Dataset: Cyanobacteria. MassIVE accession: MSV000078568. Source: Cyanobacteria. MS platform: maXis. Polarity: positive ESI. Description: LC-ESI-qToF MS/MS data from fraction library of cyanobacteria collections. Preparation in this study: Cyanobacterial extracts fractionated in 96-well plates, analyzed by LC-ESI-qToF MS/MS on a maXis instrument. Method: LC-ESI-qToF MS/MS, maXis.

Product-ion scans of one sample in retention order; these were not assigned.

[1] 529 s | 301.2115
         m/z    rel. int.
-------------------------
    135.1157            6
    166.1779            7
    172.1760            7
    240.2378            9
    249.7165            8
    257.2498           31
    258.2496           28
    267.2598            8
    275.2450            6
    276.2597           11
    282.7048            6
    298.9174            6
    299.1994           16
    301.2110          100

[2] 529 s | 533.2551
         m/z    rel. int.
-------------------------
    279.2285            7
    294.7408            8
    457.2321            8
    477.2699            8
    488.2414            9
    500.2168           17
    505.2567            9
    505.7449            7
    515.2449           67
    516.2494           18
    517.2494            7
    530.4103           12
    531.2620            8
    533.2520          100

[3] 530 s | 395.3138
         m/z    rel. int.
-------------------------
    112.9827           10
    142.9940           11
    181.0524           10
    185.0080           10
    187.1175           10
    312.1792           10
    313.1617           20
    315.1662           13
    329.1671           10
    331.1794           14
    349.1799           13
    365.2842           11
    369.1958           10
    395.3116          100

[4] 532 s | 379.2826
         m/z    rel. int.
-------------------------
    123.1183            1
    179.1104            1
    218.9976            1
    233.1664            1
    275.7005            1
    295.1947            3
    296.1953            2
    297.0778            1
    301.2068            2
    313.2054            3
    331.2152            4
    337.3029            2
    343.2581            1
    379.2815          100

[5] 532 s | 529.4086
         m/z    rel. int.
-------------------------
    177.0916            5
    186.1520            4
    203.1737            4
    209.1637            4
    331.1824            4
    331.2186            4
    362.0801            4
    363.7826            4
    438.4149            4
    507.5003            4
    510.3066            4
    515.2282            5
    527.1422            3
    529.4072          100

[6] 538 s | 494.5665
         m/z    rel. int.
-------------------------
    119.0860           10
    158.9707           10
    164.1084            8
    166.0571            9
    209.1924           10
    220.9399            8
    240.9314            8
    247.1312            9
    325.1143           10
    347.2189            8
    478.4519            9
    492.3697            8
    492.5463            8
    494.5636          100

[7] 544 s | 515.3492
         m/z    rel. int.
-------------------------
    113.0206           18
    158.9606           12
    226.9536           14
    246.8559           11
    336.2565           15
    337.2718           16
    378.1926           12
    378.8005           11
    401.2357           11
    413.2395           30
    415.2357           17
    461.3578           10
    479.3879           15
    515.3471          100

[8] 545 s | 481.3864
         m/z    rel. int.
-------------------------
     98.0352            6
    113.0216            6
    219.0979            5
    288.9264            5
    337.2671           11
    339.2801            6
    361.2704            6
    367.2737            8
    379.2823           24
    380.2752            8
    442.4337            5
    463.3755            8
    479.3525            8
    481.3862          100

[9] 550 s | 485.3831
         m/z    rel. int.
-------------------------
    156.0873            5
    156.9938            7
    158.9630            5
    159.0806            5
    288.9081            6
    305.0448            5
    321.2417            6
    324.2381            5
    361.9235            5
    437.2603            7
    439.2571            7
    443.2835            5
    482.3055            5
    485.3830          100

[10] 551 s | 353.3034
         m/z    rel. int.
-------------------------
    123.0455            5
    185.1400            5
    253.7743            5
    269.1076            5
    288.9171            6
    313.2969            8
    322.2570            5
    323.3011            5
    323.6734            5
    331.3021            8
    339.0819            5
    350.2781            5
    351.2848            5
    353.3018          100

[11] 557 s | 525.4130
         m/z    rel. int.
-------------------------
    240.0977            9
    254.1767            7
    254.3163            6
    380.3124            7
    381.2911            9
    388.8369           10
    395.2694            9
    423.3053           21
    461.8789            8
    507.4053           10
    522.5965           99
    523.3560            7
    523.5967           35
    525.4119          100

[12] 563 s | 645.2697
         m/z    rel. int.
-------------------------
    178.0228            7
    220.9343            7
    226.9494           10
    378.7546            8
    538.2213           11
    585.2429           31
    586.2463           15
    587.2552            8
    595.2274           10
    596.2194            8
    613.2505           10
    627.2650            8
    642.3867            7
    645.2650          100

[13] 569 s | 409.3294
         m/z    rel. int.
-------------------------
    177.1233            6
    221.1174            6
    226.9554            6
    288.2126            6
    353.2044            6
    369.3513            6
    371.1580           14
    381.0000            7
    383.6503            8
    385.3129            6
    391.6967            7
    405.2031            6
    406.8037            6
    409.3267          100

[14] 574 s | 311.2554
         m/z    rel. int.
-------------------------
     74.8997            8
    123.1161            7
    138.9528            7
    204.0142            7
    219.1389            7
    220.1241            7
    228.1488            7
    237.1395            7
    269.1658           17
    286.2291            7
    300.8954            8
    309.1301           16
    309.2806            7
    311.2541          100

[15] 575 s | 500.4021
         m/z    rel. int.
-------------------------
    124.9335           12
    184.8937           19
    187.1197           14
    219.0944           15
    226.9492          100
    227.9481           13
    306.8976           15
    320.8643           14
    344.9264           15
    361.2392           12
    363.9263           14
    452.2663           12
    497.3544           12
    498.5269           12

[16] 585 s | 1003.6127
         m/z    rel. int.
-------------------------
    226.9489            5
    585.2422            3
    613.2252            4
    659.2822          100
    660.2833           41
    661.2909           20

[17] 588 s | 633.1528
         m/z    rel. int.
-------------------------
    158.9649           82
    226.9498           41
    294.9366           38
    309.2320           27
    362.9269           36
    430.9153           67
    499.2010           30
    535.2685           28
    545.2527          100
    559.2657           63
    573.2532           50
    619.2930           65
    630.2729           28
    633.1485           64

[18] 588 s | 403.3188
         m/z    rel. int.
-------------------------
    148.0867           11
    149.0921           12
    197.0864           10
    214.7943            9
    231.1753           14
    260.2087           50
    261.2241           13
    270.2026            9
    301.2120           73
    302.2123           21
    385.3030           19
    386.3127           12
    401.3394           53
    403.3170          100

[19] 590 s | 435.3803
         m/z    rel. int.
-------------------------
    133.0987            8
    159.1013            9
    162.9860            8
    185.8915            8
    261.2577            7
    287.2878            7
    303.8063           10
    320.8638            7
    328.1794            7
    384.8446            7
    389.1792           10
    392.6501            9
    432.7367            7
    435.3805          100

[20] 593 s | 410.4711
         m/z    rel. int.
-------------------------
     95.0855            6
    159.1040            8
    261.0265            6
    264.0936            6
    304.9666            6
    312.2673            6
    323.2381            6
    330.1298            7
    371.1619            9
    376.2025            6
    377.9843            6
    408.2673            6
    408.3471            7
    410.4718          100

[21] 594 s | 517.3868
         m/z    rel. int.
-------------------------
    161.0631            4
    226.9462            9
    262.1746            3
    294.9867            3
    338.3385            3
    362.9217            4
    375.2261            4
    379.9096            5
    382.8257            5
    454.1784            3
    509.2419            3
    512.3458            4
    515.3586            9
    517.3851          100

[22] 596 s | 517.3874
         m/z    rel. int.
-------------------------
    179.0616            7
    200.9546            7
    226.9506           12
    311.2392            6
    320.8706            6
    343.1829            7
    347.1618            6
    369.1610            7
    477.3703            7
    480.0529            6
    488.3260            6
    514.7834            6
    515.3575           13
    517.3804          100

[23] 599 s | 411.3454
         m/z    rel. int.
-------------------------
    140.9534            2
    163.0946            2
    175.0389            2
    294.7529            2
    351.7608            2
    361.1552            2
    371.1590            2
    384.0781            2
    398.8330            2
    406.9710            2
    409.1744            2
    409.2911            3
    409.3335            3
    411.3437          100

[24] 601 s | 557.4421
         m/z    rel. int.
-------------------------
    147.0031            9
    216.9255            9
    226.9471           10
    254.1892           10
    353.8138            8
    389.2567            8
    415.3095            8
    424.8993            8
    445.2081            9
    470.2921            8
    554.8742           11
    555.3727           13
    555.8687            9
    557.4362          100

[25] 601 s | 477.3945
         m/z    rel. int.
-------------------------
    126.1310           62
    130.0641           53
    137.0982           62
    147.1142           47
    243.0736           43
    256.2943           51
    319.2918           51
    412.3514           53
    428.3413           44
    437.3391           44
    455.3507           63
    474.3539           64
    475.3217           74
    477.3888          100

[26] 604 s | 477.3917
         m/z    rel. int.
-------------------------
    119.9763           58
    226.2469           78
    256.2762           54
    256.3049           57
    302.1888           66
    363.2028           70
    368.3264           60
    380.9272           73
    437.3225          100
    446.3194           63
    458.3838           63
    474.9152           57
    475.3086           79
    475.8004           55

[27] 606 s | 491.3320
         m/z    rel. int.
-------------------------
    205.1307           58
    249.0629           50
    306.1403           55
    314.8084           52
    318.7939           44
    394.2970           48
    400.3592           55
    428.8211           64
    441.2209           49
    453.2590           47
    458.3029           45
    483.8838           48
    488.3351          100
    489.3501           67

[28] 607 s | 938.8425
         m/z    rel. int.
-------------------------
    226.9518           29
    233.1210            7
    353.9272            8
    394.7749            7
    420.8292            7
    465.2225            8
    466.5336          100
    467.5407           38
    468.5458           13
    476.5339            7
    485.2238            7
    620.2429            7
    645.2925           11
    833.8438            8

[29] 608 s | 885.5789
         m/z    rel. int.
-------------------------
    301.1387            9
    362.9250            5
    410.4742           11
    413.2644           38
    414.2643           17
    494.5637           38
    495.2967          100
    495.5673           10
    496.3001           37
    497.3069            6
    497.3657            5
    497.8466            5
    513.3084            8
    885.5728           11

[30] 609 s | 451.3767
         m/z    rel. int.
-------------------------
     92.0680            7
    161.9453            6
    171.0021            9
    187.1031            6
    256.2654            7
    320.1122            6
    327.2308            7
    350.1765            7
    362.9052            7
    413.2619           33
    414.2610            7
    428.8273            8
    436.4156            7
    451.3729          100
